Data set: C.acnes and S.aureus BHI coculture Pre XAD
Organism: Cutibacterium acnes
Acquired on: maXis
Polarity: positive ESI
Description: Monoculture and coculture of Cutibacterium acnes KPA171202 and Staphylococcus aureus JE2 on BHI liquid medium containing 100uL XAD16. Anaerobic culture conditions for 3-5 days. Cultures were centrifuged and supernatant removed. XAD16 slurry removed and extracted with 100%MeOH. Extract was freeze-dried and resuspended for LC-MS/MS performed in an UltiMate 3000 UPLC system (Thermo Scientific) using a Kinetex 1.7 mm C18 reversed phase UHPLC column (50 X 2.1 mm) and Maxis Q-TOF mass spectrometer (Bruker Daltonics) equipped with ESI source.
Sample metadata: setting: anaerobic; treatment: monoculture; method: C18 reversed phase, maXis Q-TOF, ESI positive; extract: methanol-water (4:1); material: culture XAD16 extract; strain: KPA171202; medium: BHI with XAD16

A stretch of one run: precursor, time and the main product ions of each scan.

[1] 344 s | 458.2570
399.200   30 | 289.152   71 | 262.166   25 | 261.162   82 | 245.158   27 | 245.127   57 | 229.152   100 | 217.133   45 | 162.086   49 | 155.079   35

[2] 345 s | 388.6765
341.153   7 | 340.150   55 | 225.123   49 | 204.104   8 | 203.102   98 | 198.131   11 | 197.128   100 | 185.092   9 | 159.075   8 | 136.075   73

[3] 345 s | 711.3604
698.382   18 | 674.342   10 | 673.336   22 | 599.320   14 | 429.215   27 | 428.212   100 | 331.160   26 | 323.171   20 | 229.152   10 | 226.118   12

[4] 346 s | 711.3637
698.388   17 | 673.338   20 | 599.321   12 | 429.216   25 | 428.214   100 | 331.162   25 | 323.172   19 | 278.150   11 | 229.156   14 | 212.141   10

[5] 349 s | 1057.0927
1052.594   7 | 891.501   8 | 829.438   8 | 828.434   21 | 827.441   34 | 584.330   15 | 583.327   38 | 373.171   9 | 246.115   14 | 245.114   100

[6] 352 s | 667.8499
617.337   7 | 599.312   7 | 526.265   11 | 342.183   17 | 341.180   100 | 278.147   11 | 245.130   13 | 244.128   59 | 147.074   8 | 120.081   7

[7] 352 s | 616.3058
376.220   4 | 245.126   3 | 241.081   3 | 230.157   14 | 229.155   100 | 217.127   2 | 183.149   6 | 121.082   2 | 120.080   18

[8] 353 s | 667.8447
665.329   7 | 599.325   9 | 526.277   8 | 342.183   17 | 341.182   100 | 296.157   7 | 278.148   9 | 245.135   10 | 244.129   60 | 229.152   7

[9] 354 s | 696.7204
584.321   12 | 583.317   27 | 472.289   9 | 455.261   11 | 342.181   15 | 287.176   6 | 246.113   13 | 245.112   100 | 229.153   9 | 201.121   6

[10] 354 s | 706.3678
609.354   15 | 594.332   17 | 574.294   10 | 411.233   41 | 383.233   22 | 365.222   23 | 337.230   24 | 312.157   10 | 231.117   12 | 230.116   100

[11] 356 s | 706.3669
609.340   16 | 594.321   15 | 412.228   9 | 411.223   41 | 383.228   23 | 365.218   24 | 337.222   21 | 312.159   9 | 231.116   11 | 230.113   100

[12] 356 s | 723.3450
534.218   19 | 441.249   9 | 440.248   39 | 439.291   13 | 379.196   8 | 360.141   20 | 289.103   22 | 230.158   8 | 229.154   100 | 212.101   24

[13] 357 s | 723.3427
534.217   17 | 441.254   11 | 440.246   25 | 360.140   18 | 289.101   15 | 245.115   10 | 244.125   9 | 230.155   14 | 229.153   100 | 212.100   23

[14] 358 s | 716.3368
534.217   16 | 441.253   8 | 440.245   28 | 428.209   11 | 346.124   16 | 275.087   23 | 245.115   11 | 230.157   10 | 229.153   100 | 212.101   17

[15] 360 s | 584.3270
361.192   35 | 360.187   87 | 263.138   70 | 245.122   30 | 229.153   51 | 227.104   39 | 225.123   46 | 197.163   39 | 197.129   100 | 136.077   34

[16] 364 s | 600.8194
411.224   31 | 384.230   21 | 383.228   100 | 312.156   18 | 286.177   20 | 247.116   18 | 245.128   19 | 229.154   57 | 217.134   14 | 211.144   17

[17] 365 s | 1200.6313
790.413   12 | 628.351   23 | 627.352   59 | 575.290   7 | 574.288   18 | 411.223   15 | 399.199   11 | 384.232   20 | 383.228   100 | 229.156   11

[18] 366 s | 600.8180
411.220   27 | 384.228   27 | 383.225   100 | 360.188   26 | 275.109   33 | 247.113   40 | 245.135   42 | 229.153   100 | 217.133   30 | 211.143   41

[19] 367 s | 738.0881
638.355   19 | 584.333   23 | 583.323   48 | 345.187   20 | 344.183   100 | 342.179   22 | 254.153   27 | 227.102   41 | 226.155   56 | 199.107   18

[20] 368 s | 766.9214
607.345   38 | 584.330   25 | 583.325   72 | 509.278   32 | 508.277   100 | 480.280   23 | 409.209   78 | 381.214   28 | 344.182   93 | 227.104   25

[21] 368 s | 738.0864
638.347   19 | 584.338   18 | 583.330   49 | 455.261   17 | 345.182   23 | 344.182   100 | 254.153   36 | 229.156   24 | 227.103   34 | 226.154   52

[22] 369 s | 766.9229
607.340   39 | 584.331   22 | 583.321   65 | 509.273   25 | 508.274   88 | 480.280   24 | 409.207   79 | 381.212   32 | 344.180   100 | 227.103   34

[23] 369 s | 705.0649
638.348   14 | 584.325   10 | 583.324   27 | 455.260   10 | 342.180   16 | 308.193   6 | 254.147   18 | 246.114   12 | 245.112   100 | 226.155   26

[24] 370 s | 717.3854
584.323   15 | 583.320   34 | 508.274   36 | 455.263   12 | 409.205   41 | 381.213   18 | 342.181   11 | 246.115   10 | 245.112   100 | 169.134   13

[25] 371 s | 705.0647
638.338   10 | 583.326   24 | 472.283   9 | 455.266   12 | 342.177   14 | 254.146   16 | 246.119   17 | 245.112   100 | 244.130   14 | 226.155   29

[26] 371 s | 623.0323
623.032   100 | 558.019   35 | 541.012   12 | 540.007   94 | 477.992   34 | 475.995   21 | 455.990   18 | 415.973   13 | 413.977   14 | 393.973   19

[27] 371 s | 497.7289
461.172   32 | 359.118   74 | 279.128   34 | 261.128   39 | 248.087   37 | 244.097   41 | 233.130   64 | 229.155   31 | 136.074   80 | 116.071   100

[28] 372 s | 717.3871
584.323   19 | 583.324   47 | 509.281   12 | 508.275   47 | 410.210   12 | 409.208   51 | 381.212   18 | 310.136   12 | 245.112   100 | 169.134   14

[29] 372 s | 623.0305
623.027   91 | 558.016   33 | 541.011   12 | 540.007   100 | 477.987   41 | 475.992   25 | 455.986   20 | 413.978   16 | 393.969   27 | 331.958   12

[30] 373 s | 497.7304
456.170   22 | 359.118   65 | 313.109   23 | 279.131   23 | 248.086   41 | 244.093   44 | 233.129   60 | 231.058   23 | 136.075   67 | 116.069   100

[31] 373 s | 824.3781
647.308   16 | 562.210   29 | 534.210   23 | 491.173   57 | 473.164   23 | 441.250   15 | 440.245   58 | 288.113   17 | 229.153   100 | 212.101   20

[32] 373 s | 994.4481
994.449   30 | 879.370   27 | 620.266   33 | 619.262   70 | 591.272   28 | 506.182   34 | 376.178   100 | 359.120   51 | 261.121   80 | 233.126   45

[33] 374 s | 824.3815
562.222   34 | 534.223   26 | 492.182   14 | 491.182   57 | 473.166   22 | 441.259   15 | 440.255   55 | 230.160   13 | 229.155   100 | 212.103   21

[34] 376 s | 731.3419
534.223   20 | 440.246   15 | 376.141   20 | 344.182   13 | 305.106   11 | 245.115   25 | 230.161   15 | 229.157   100 | 212.107   14 | 133.088   14

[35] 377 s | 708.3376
534.229   16 | 440.243   28 | 330.121   24 | 259.090   24 | 245.110   37 | 241.081   50 | 230.156   18 | 229.150   100 | 212.098   20 | 133.083   15

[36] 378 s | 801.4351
799.494   17 | 638.336   9 | 432.216   9 | 412.184   11 | 361.197   37 | 360.194   100 | 263.138   29 | 245.112   14 | 230.112   10 | 229.153   14

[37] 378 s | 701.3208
534.227   20 | 440.258   15 | 316.112   17 | 288.115   10 | 245.111   31 | 245.079   17 | 244.126   18 | 229.154   100 | 212.103   21 | 177.108   12

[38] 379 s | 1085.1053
1032.600   8 | 927.486   16 | 926.496   25 | 638.328   12 | 583.312   16 | 472.231   8 | 409.243   7 | 345.181   23 | 344.179   100 | 227.101   15

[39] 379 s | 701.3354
583.320   11 | 534.209   13 | 440.248   18 | 316.116   22 | 245.111   19 | 245.074   21 | 229.151   100 | 212.101   18 | 177.107   24 | 133.085   25

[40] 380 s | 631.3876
245.124   19 | 244.127   25 | 230.112   44 | 229.154   91 | 221.139   22 | 211.144   21 | 191.127   17 | 177.111   65 | 173.112   25 | 133.085   100

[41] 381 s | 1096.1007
948.488   17 | 927.511   18 | 926.490   30 | 584.318   11 | 583.322   12 | 506.227   10 | 472.236   16 | 345.178   32 | 344.178   100 | 245.112   27

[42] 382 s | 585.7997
365.221   20 | 337.221   20 | 326.206   46 | 236.140   30 | 230.113   100 | 229.155   35 | 213.085   19 | 211.145   17 | 183.148   33 | 133.086   17

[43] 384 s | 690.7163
638.352   19 | 583.324   28 | 406.198   16 | 342.180   17 | 245.113   100 | 244.127   13 | 229.154   56 | 227.067   20 | 177.113   21 | 133.084   15

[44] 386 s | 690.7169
583.324   24 | 455.268   12 | 406.194   22 | 342.186   13 | 245.113   100 | 229.154   43 | 227.065   17 | 183.114   13 | 177.110   18 | 133.085   35

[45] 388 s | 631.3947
229.153   25 | 227.097   20 | 221.141   17 | 211.143   17 | 183.153   21 | 177.111   50 | 147.102   19 | 133.086   100 | 131.088   17 | 102.068   18

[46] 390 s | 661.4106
659.369   27 | 283.172   24 | 283.111   20 | 261.133   19 | 245.117   32 | 244.130   32 | 230.115   18 | 229.156   37 | 177.113   43 | 133.085   100

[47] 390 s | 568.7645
496.281   21 | 397.205   33 | 312.155   25 | 284.123   54 | 214.125   21 | 201.125   23 | 187.126   18 | 186.124   100 | 177.111   20 | 133.086   52

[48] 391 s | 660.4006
329.139   21 | 283.115   22 | 255.111   18 | 235.153   42 | 229.157   29 | 191.126   28 | 177.112   99 | 175.095   19 | 147.075   17 | 133.084   100

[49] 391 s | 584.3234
558.012   22 | 326.208   24 | 259.117   37 | 231.124   44 | 229.158   26 | 211.144   26 | 183.147   32 | 177.113   65 | 133.087   100 | 102.067   25

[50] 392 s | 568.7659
496.277   13 | 397.210   37 | 312.157   22 | 284.126   59 | 214.120   15 | 201.124   28 | 186.124   100 | 177.112   38 | 169.098   15 | 133.086   40

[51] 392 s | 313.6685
301.132   15 | 274.139   14 | 273.135   100 | 217.068   3 | 206.056   23 | 205.072   4 | 178.060   6 | 156.101   3 | 116.070   13 | 98.096   3

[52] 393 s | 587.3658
583.326   11 | 558.003   10 | 283.164   11 | 230.117   10 | 221.137   13 | 211.137   10 | 191.122   12 | 177.110   67 | 133.086   100 | 102.068   11

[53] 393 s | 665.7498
244.131   13 | 235.152   12 | 221.134   10 | 191.126   17 | 178.111   12 | 177.112   42 | 173.112   11 | 147.102   13 | 133.086   100 | 101.058   10

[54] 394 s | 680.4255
244.128   23 | 230.112   11 | 229.156   13 | 221.137   27 | 191.129   22 | 177.112   73 | 173.098   11 | 147.101   19 | 133.085   100 | 129.091   12

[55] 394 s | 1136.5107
1136.507   100 | 1038.526   29 | 924.413   40 | 923.412   71 | 825.432   40 | 709.387   26 | 610.312   39 | 496.268   22 | 397.206   32 | 284.118   36

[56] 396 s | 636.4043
349.175   21 | 235.155   23 | 195.119   30 | 191.130   41 | 177.117   88 | 147.100   24 | 146.093   20 | 133.089   100 | 131.068   20 | 129.081   18

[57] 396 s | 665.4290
244.132   15 | 229.157   19 | 221.140   25 | 195.114   13 | 191.123   12 | 177.111   62 | 151.083   13 | 147.098   14 | 146.093   17 | 133.087   100

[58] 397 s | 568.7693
496.277   16 | 397.209   41 | 369.212   21 | 312.157   32 | 284.124   66 | 214.118   14 | 201.124   39 | 186.124   100 | 169.098   17 | 133.087   20

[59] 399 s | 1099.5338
870.467   10 | 595.325   30 | 594.329   100 | 506.230   11 | 366.231   14 | 365.221   66 | 359.158   19 | 338.230   11 | 337.226   29 | 230.114   27

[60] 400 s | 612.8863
191.129   26 | 180.107   16 | 177.113   83 | 173.112   14 | 166.090   15 | 151.085   14 | 147.102   21 | 133.085   100 | 129.089   17 | 102.070   21
